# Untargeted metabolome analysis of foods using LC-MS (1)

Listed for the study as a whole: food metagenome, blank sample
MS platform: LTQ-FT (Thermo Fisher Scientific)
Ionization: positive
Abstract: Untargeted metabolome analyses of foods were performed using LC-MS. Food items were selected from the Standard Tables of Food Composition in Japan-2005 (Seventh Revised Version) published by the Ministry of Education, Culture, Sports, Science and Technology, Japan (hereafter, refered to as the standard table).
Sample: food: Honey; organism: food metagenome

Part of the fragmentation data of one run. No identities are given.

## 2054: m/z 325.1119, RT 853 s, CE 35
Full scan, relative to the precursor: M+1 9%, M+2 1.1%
strong (>30%): 291.098 309.124
medium (5-30%): 129.047 146.904 162.982 163.901 164.999 242.778 248.832 254.985 260.256 261.140 273.008 281.033 288.330 289.128 297.086
weak (<5%): 258.784

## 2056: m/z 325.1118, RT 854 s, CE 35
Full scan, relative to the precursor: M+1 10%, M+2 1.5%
strong (>30%): 289.843
medium (5-30%): 162.822 163.949 230.125 253.941 259.975 272.134 308.139
weak (<5%): 145.998

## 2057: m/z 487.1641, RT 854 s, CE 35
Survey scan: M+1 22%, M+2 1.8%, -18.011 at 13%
strong (>30%): 325.045 325.956 452.138
medium (5-30%): 181.994 258.935 288.918 289.962 308.143 470.386 478.206

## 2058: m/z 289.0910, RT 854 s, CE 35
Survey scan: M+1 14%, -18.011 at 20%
strong (>30%): 253.012 271.013
medium (5-30%): 126.966 144.934 210.960 223.071 225.073 229.040 241.067 243.018 261.016 280.056
weak (<5%): 162.970 173.031 181.049 187.050 199.087

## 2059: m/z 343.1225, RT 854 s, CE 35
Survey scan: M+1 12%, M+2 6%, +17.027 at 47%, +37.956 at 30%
strong (>30%): 228.802 231.179 263.247 267.310 315.199 325.235
medium (5-30%): 163.135 217.255 224.176 237.909 252.932 259.139 272.207 275.006 276.937 299.309 301.200 314.151

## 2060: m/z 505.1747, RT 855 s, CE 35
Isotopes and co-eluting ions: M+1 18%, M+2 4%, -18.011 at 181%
strong (>30%): 488.217
medium (5-30%): 181.976 326.203 344.062 470.305

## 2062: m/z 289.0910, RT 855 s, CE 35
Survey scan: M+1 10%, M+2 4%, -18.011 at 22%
strong (>30%): 270.999
medium (5-30%): 116.928 126.924 144.906 162.959 172.976 198.968 210.918 223.015 229.064 241.089 243.107 253.089 261.075
weak (<5%): 187.076 225.077 259.179 280.203

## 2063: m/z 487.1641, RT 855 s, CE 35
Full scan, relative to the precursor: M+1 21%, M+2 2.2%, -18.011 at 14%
strong (>30%): 324.852 325.975 452.097 470.221
medium (5-30%): 164.965 182.173 210.938 240.948 251.106 271.956 289.212 290.258 307.081 307.970 324.157 330.106 383.241 478.681

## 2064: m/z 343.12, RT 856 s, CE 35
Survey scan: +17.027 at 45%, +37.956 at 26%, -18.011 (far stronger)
strong (>30%): 325.033
medium (5-30%): 162.925 181.069 228.995 247.060 253.101 259.019 271.047 277.048 282.993 288.827 289.819 297.239 301.173 306.985 315.289 324.366 325.977

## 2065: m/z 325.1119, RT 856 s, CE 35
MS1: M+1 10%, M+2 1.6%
strong (>30%): 290.860 309.137
medium (5-30%): 126.922 162.851 164.963 242.948 271.091 273.061 288.961
weak (<5%): 135.003

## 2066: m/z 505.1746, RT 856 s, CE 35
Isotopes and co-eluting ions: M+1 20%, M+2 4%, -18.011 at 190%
strong (>30%): 488.200
medium (5-30%): 182.119 326.102 470.239

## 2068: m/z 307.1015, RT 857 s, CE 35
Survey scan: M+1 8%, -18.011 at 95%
strong (>30%): 271.076 288.984
medium (5-30%): 126.968 144.962 162.936 183.108 199.027 205.078 211.052 217.063 225.079 229.089 241.015 243.121 253.002 260.962 278.999
weak (<5%): 277.030

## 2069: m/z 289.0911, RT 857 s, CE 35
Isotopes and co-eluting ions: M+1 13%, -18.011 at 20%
strong (>30%): 126.924 252.946 271.205
medium (5-30%): 116.994 144.969 165.053 192.965 194.910 199.202 211.019 217.025 223.136 225.069 229.113 235.096 241.061 242.936 259.011

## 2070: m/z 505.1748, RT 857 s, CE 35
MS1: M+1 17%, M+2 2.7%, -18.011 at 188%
strong (>30%): 488.319
medium (5-30%): 182.012 326.147 470.183

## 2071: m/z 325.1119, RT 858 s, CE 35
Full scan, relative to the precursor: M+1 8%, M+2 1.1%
strong (>30%): 290.974 309.094
medium (5-30%): 144.863 164.827 231.052 249.074 255.080 260.275 260.976 273.158 281.140 288.909 290.343 299.170
weak (<5%): 146.945 219.174 243.008 271.135

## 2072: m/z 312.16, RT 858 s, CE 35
strong (>30%): 280.232 294.282
medium (5-30%): 136.155 148.867 149.997 163.797 169.988 193.081 206.135 227.963 229.769 247.115 252.063 253.232 266.216 271.269 276.121 285.313

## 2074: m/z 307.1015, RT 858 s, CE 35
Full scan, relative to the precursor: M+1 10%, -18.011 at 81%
strong (>30%): 271.066 289.074
medium (5-30%): 145.043 153.007 162.900 199.026 211.053 219.140 225.076 229.011 241.004 243.027 253.036 261.039 278.924
weak (<5%): 126.892 207.047 216.952

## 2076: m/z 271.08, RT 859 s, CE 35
strong (>30%): 253.099
medium (5-30%): 108.976 126.938 163.080 164.977 169.044 177.093 181.028 193.064 204.873 207.070 210.971 216.976 223.120 225.196 234.978 241.062 243.028

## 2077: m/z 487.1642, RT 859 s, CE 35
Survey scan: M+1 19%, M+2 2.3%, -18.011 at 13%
strong (>30%): 327.074 453.147 471.268
medium (5-30%): 165.966 182.145 273.264 308.320 325.094 325.868 348.838 355.123 362.324 369.364 391.237 399.061 454.140 455.324 470.523

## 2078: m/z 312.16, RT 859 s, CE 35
strong (>30%): 213.878 216.135 218.049 220.986 224.205 250.137 294.175
medium (5-30%): 211.993 212.906 257.072 263.979

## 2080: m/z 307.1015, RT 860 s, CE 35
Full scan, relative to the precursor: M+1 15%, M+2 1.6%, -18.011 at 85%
strong (>30%): 288.967
medium (5-30%): 126.983 145.005 162.951 199.001 205.106 219.050 224.901 229.061 241.041 243.045 253.032 258.847 261.017 271.093 279.014

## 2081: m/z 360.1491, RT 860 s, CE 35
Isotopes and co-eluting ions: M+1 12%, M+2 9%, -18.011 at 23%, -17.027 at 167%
strong (>30%): 324.852
medium (5-30%): 288.840 342.117
weak (<5%): 179.917 342.966

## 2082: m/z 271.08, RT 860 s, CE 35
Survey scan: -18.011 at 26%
strong (>30%): 241.116 253.091
medium (5-30%): 109.019 110.971 126.895 144.967 164.981 181.120 188.969 193.105 195.045 204.945 207.161 211.114 223.006 225.115 234.978 243.097

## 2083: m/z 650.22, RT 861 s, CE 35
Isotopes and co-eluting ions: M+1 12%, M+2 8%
strong (>30%): 566.232 596.533 632.031
medium (5-30%): 270.991 290.123 308.107 325.009 325.895 357.220 372.027 387.317 470.214 517.416 544.086 589.619 614.358 618.606 632.647

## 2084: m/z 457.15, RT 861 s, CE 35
strong (>30%): 277.044 294.953 325.079 384.212 436.376 438.248 439.120 440.810
medium (5-30%): 162.844 168.078 199.209 253.077 271.312 308.205 328.194 350.118 366.943 384.948

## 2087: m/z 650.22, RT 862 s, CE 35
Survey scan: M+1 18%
strong (>30%): 323.781 324.899 452.488 487.900 492.219 530.363 560.499 596.353 613.273 632.037 641.134
medium (5-30%): 271.951 325.713 397.946 446.229 486.342 489.428 566.496

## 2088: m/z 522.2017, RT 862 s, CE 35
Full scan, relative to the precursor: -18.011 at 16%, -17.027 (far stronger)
strong (>30%): 325.232 486.400 504.449 505.292 513.736
medium (5-30%): 162.833 213.002 289.715 325.981 463.060

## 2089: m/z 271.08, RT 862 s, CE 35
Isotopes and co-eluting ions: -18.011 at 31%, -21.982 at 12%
strong (>30%): 253.029
medium (5-30%): 98.934 108.958 126.945 144.899 163.086 165.073 179.048 181.073 193.074 204.916 207.103 211.068 223.000 224.993 235.124 241.157 243.068

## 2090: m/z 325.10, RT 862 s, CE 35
strong (>30%): 288.957
medium (5-30%): 126.977 135.063 144.888 162.896 240.947 252.959 258.833 271.054 288.326 307.068
weak (<5%): 229.052 246.961 258.124

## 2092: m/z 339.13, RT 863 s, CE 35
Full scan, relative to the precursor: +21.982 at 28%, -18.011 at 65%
strong (>30%): 242.924 321.178
medium (5-30%): 161.139 176.977 183.108 194.961 207.033 239.208 240.814 248.845 256.976 261.114 268.087 279.073 283.320 284.969 289.035 297.346

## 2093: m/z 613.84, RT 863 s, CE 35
strong (>30%): 362.409 443.109 451.478 478.248
medium (5-30%): 266.333 348.270 354.981 361.247 364.132 370.278 403.409 442.136 484.264 569.246 585.291 595.161 596.526 604.753

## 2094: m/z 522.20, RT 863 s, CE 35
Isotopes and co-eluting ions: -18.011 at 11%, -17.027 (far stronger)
strong (>30%): 270.220 342.349 504.303
medium (5-30%): 229.016 266.292 341.357 360.406 424.254 432.703 449.857 466.059 491.697

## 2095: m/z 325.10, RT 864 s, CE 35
strong (>30%): 288.839
medium (5-30%): 144.845 162.914 253.109 258.914 270.984 307.027
weak (<5%): 126.967 216.854 241.034

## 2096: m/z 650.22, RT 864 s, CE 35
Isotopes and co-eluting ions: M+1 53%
strong (>30%): 632.468
medium (5-30%): 230.975 247.909 259.771 272.255 325.313 325.938 401.310 434.395 464.315 488.181 529.914 561.087 590.463 596.445 613.162 614.494 631.569

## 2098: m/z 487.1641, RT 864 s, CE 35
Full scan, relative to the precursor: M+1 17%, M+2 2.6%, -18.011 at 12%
strong (>30%): 324.914
medium (5-30%): 271.021 288.799 307.063 451.086
weak (<5%): 433.226

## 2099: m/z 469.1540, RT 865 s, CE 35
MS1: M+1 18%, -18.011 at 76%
strong (>30%): 307.020 324.855 432.480 451.447 452.364
medium (5-30%): 144.893 187.108 213.027 289.064 309.012 343.179 355.154 357.265 367.103 387.277 409.380 442.890 450.271

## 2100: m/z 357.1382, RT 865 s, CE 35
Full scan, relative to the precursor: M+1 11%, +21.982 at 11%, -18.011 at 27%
strong (>30%): 338.225 339.257
medium (5-30%): 194.068 197.061 225.168 227.218 234.183 266.303 279.209 291.056 294.288 297.067 299.114 311.166 315.111 321.088 325.241 328.350

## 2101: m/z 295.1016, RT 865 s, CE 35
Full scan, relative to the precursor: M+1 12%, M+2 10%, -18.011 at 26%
strong (>30%): 234.765 277.094
medium (5-30%): 96.963 162.990 182.871 204.867 206.890 217.008 230.976 241.133 247.083 249.161 265.045 267.255
weak (<5%): 253.176

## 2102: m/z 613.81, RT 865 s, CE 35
strong (>30%): 362.294 443.257 595.259 596.486
medium (5-30%): 250.957 355.291 380.126 397.089 398.471 404.930 411.155 432.401 451.282 452.285 523.741 532.569 538.200 570.803

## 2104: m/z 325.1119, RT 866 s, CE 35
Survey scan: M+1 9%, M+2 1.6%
strong (>30%): 288.907
medium (5-30%): 126.964 144.919 162.921 216.915 229.091 253.009 258.929 270.996 288.223 307.048
weak (<5%): 241.033 247.010

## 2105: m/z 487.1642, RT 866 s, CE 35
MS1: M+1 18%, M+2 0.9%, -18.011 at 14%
strong (>30%): 324.903
medium (5-30%): 270.974 288.964 307.132 451.034
weak (<5%): 162.878

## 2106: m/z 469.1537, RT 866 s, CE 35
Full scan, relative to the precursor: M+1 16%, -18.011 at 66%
strong (>30%): 271.040 289.138 306.955 325.199 451.166
medium (5-30%): 144.848 279.169 358.676 388.188 403.133 415.460 425.365 433.461 441.915 452.240 460.082
weak (<5%): 293.333 406.195

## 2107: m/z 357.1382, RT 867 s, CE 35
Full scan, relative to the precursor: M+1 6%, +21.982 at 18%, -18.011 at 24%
strong (>30%): 339.133
medium (5-30%): 194.846 231.249 237.014 253.216 261.141 268.173 275.160 278.816 285.059 291.074 294.273 309.323 315.386 321.096 325.117 329.286 338.180

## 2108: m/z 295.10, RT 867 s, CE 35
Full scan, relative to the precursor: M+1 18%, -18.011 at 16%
strong (>30%): 234.824 276.272 277.175
medium (5-30%): 133.025 144.974 163.077 176.904 181.874 193.228 204.944 216.935 241.303 249.277 259.176 267.115

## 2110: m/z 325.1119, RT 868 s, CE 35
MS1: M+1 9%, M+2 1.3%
strong (>30%): 288.827
medium (5-30%): 126.963 144.949 162.822 252.981 258.875 270.976 307.013
weak (<5%): 216.873 240.911

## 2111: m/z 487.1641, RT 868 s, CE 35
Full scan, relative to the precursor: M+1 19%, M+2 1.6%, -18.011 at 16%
strong (>30%): 324.998
medium (5-30%): 270.982 289.097 450.888

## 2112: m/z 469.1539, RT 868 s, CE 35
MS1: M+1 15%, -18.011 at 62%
strong (>30%): 307.077 324.950 433.116 450.950 460.300
medium (5-30%): 215.151 270.997 289.008 297.129 336.963 379.055 386.035 388.060 391.355 403.026 415.091 438.130 442.425

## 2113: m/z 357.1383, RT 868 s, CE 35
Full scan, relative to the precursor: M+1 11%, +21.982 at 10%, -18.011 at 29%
strong (>30%): 338.142 339.277
medium (5-30%): 211.876 241.129 253.039 264.272 266.951 270.283 279.161 291.010 293.260 295.014 297.056 311.254 313.167 316.384 320.000 321.207

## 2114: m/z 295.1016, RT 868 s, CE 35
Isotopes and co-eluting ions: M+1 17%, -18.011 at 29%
strong (>30%): 201.083 216.852 234.947 258.738 264.927 267.289 277.244
medium (5-30%): 149.994 162.930 173.032 189.096 204.841 220.989 238.149 239.129 246.005 268.297 276.186

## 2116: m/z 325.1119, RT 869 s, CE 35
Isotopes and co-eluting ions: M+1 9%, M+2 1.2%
strong (>30%): 270.958 288.947
medium (5-30%): 126.883 135.034 144.959 162.873 216.887 229.090 240.965 252.972 258.848 288.240 307.078

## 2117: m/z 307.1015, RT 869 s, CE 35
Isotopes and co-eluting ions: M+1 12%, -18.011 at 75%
strong (>30%): 184.089 214.267 231.057 243.894 260.034 262.201 271.903 273.189 276.120 290.035
medium (5-30%): 144.009 165.082 187.101 198.820 226.074 233.929 252.841 254.145

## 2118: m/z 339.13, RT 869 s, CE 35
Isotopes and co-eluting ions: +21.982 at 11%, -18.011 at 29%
strong (>30%): 218.899 303.300 306.826 321.188
medium (5-30%): 130.838 159.199 177.144 213.154 242.788 249.069 261.117 271.107 275.051 277.228 279.219 285.187 288.814 293.329

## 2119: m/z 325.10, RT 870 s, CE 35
strong (>30%): 288.843
medium (5-30%): 126.918 144.889 162.954 253.037 258.815 270.997 307.090
weak (<5%): 216.961 228.980

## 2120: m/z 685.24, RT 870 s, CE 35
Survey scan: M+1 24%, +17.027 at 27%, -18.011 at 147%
strong (>30%): 208.912 325.020 354.233 467.423 504.295 535.360 601.150 649.173 666.393 667.578
medium (5-30%): 227.195

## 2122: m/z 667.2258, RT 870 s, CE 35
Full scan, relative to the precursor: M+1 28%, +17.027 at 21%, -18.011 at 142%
strong (>30%): 486.741 648.065
medium (5-30%): 325.961 407.209 472.289 552.579 580.605

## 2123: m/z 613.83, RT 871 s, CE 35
strong (>30%): 317.922 442.275 451.128 595.269
medium (5-30%): 241.164 271.171 306.321 325.202 355.223 362.217 424.071 433.451 443.293 523.260 533.303 539.509 560.950 601.371

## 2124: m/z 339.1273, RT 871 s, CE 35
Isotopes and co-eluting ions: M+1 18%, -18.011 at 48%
strong (>30%): 176.971 284.989 303.061 307.117 321.045
medium (5-30%): 126.834 169.101 196.236 196.950 200.950 249.248 260.980 268.171 279.130 288.921 302.154 310.312 310.950

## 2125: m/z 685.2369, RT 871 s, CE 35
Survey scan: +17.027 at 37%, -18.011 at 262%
strong (>30%): 667.399
medium (5-30%): 321.186 369.170 430.047 451.965 461.326 486.577 487.245 522.288 523.197 560.689 630.659 631.270 641.308 648.974 649.937 658.125 666.748

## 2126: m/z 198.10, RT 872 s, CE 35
strong (>30%): 179.945
medium (5-30%): 162.954 180.925

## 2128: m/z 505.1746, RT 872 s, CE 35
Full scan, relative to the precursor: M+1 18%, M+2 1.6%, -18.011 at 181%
strong (>30%): 486.806 487.692
medium (5-30%): 283.183 292.984 315.121 325.158 326.229 345.286 403.469 469.442 485.854
weak (<5%): 380.040 476.278

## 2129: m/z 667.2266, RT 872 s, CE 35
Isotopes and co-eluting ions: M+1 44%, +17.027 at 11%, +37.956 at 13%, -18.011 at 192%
strong (>30%): 325.145 649.289
medium (5-30%): 206.884 271.043 271.925 274.256 289.035 382.293 473.765 486.357 493.338 505.377 506.370 547.318 583.253 631.211 635.707 648.509

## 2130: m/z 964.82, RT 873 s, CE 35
strong (>30%): 293.348 918.479 946.746

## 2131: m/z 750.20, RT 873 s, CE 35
strong (>30%): 468.026 497.565 507.459 569.701 695.519 732.181
medium (5-30%): 321.355 326.131 344.348 451.423 558.183 705.208 706.188 731.157 732.842

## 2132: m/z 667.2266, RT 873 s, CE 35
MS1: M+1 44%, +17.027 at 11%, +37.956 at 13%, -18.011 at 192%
strong (>30%): 633.211 650.204
medium (5-30%): 310.066 338.393 448.022 487.214 614.475 622.387
weak (<5%): 240.745 327.053 416.263 488.191

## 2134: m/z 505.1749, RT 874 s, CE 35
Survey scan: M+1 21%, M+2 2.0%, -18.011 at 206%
strong (>30%): 324.921 487.048
medium (5-30%): 259.080 271.040 319.107 326.073 342.317 343.296 469.317 486.387 492.977

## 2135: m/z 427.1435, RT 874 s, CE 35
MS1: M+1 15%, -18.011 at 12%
strong (>30%): 264.955 325.035
medium (5-30%): 198.852 211.018 228.903 246.918 271.183 288.876 319.028 373.076 390.996 408.412 409.326
weak (<5%): 307.041 355.052

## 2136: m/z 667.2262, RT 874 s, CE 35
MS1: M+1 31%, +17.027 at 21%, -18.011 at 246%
strong (>30%): 486.692 505.069 631.394 648.248 649.283
medium (5-30%): 270.840 325.812 348.279 476.388 487.410 590.333
weak (<5%): 595.461

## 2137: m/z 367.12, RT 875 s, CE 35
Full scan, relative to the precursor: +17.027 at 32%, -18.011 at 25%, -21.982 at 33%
strong (>30%): 204.148 205.067 331.103 349.186
medium (5-30%): 167.977 169.020 186.953 247.080 255.078 258.938 265.072 289.050 303.208 307.142 313.148 321.216 348.255 357.985

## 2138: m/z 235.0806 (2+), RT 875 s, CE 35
strong (>30%): 165.066 189.110 193.116 207.060 216.999
medium (5-30%): 108.877 122.932 146.989 160.749 163.010 164.107 170.929 174.819 179.128 186.970 190.989 198.943 205.230

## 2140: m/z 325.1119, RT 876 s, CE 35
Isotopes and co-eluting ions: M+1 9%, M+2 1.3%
strong (>30%): 289.862
medium (5-30%): 162.882 163.932 253.944 259.966 272.034 308.138
weak (<5%): 145.891 259.087

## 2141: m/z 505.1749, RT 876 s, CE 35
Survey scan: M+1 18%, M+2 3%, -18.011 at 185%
strong (>30%): 324.861 486.710 487.414
medium (5-30%): 168.978 216.902 289.858 325.925 343.032 407.141 421.172 460.274 468.300 488.165
weak (<5%): 322.923 347.339

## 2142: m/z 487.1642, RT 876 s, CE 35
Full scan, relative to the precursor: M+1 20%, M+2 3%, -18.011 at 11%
strong (>30%): 325.088 326.072 470.331
medium (5-30%): 162.940 289.950 308.218 362.242 370.308 391.190 451.273 452.210 461.058 469.521
weak (<5%): 270.834

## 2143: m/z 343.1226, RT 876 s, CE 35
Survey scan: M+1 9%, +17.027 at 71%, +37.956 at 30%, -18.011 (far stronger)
strong (>30%): 324.384 325.098
medium (5-30%): 180.139 192.006 216.277 232.218 244.230 245.055 252.980 260.241 265.075 277.209 288.989 297.042 300.316 301.144 316.333 326.002

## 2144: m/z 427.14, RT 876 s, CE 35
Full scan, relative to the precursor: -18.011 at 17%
strong (>30%): 264.868 324.993
medium (5-30%): 198.864 229.085 246.860 289.044 319.026 373.019 390.898 409.283
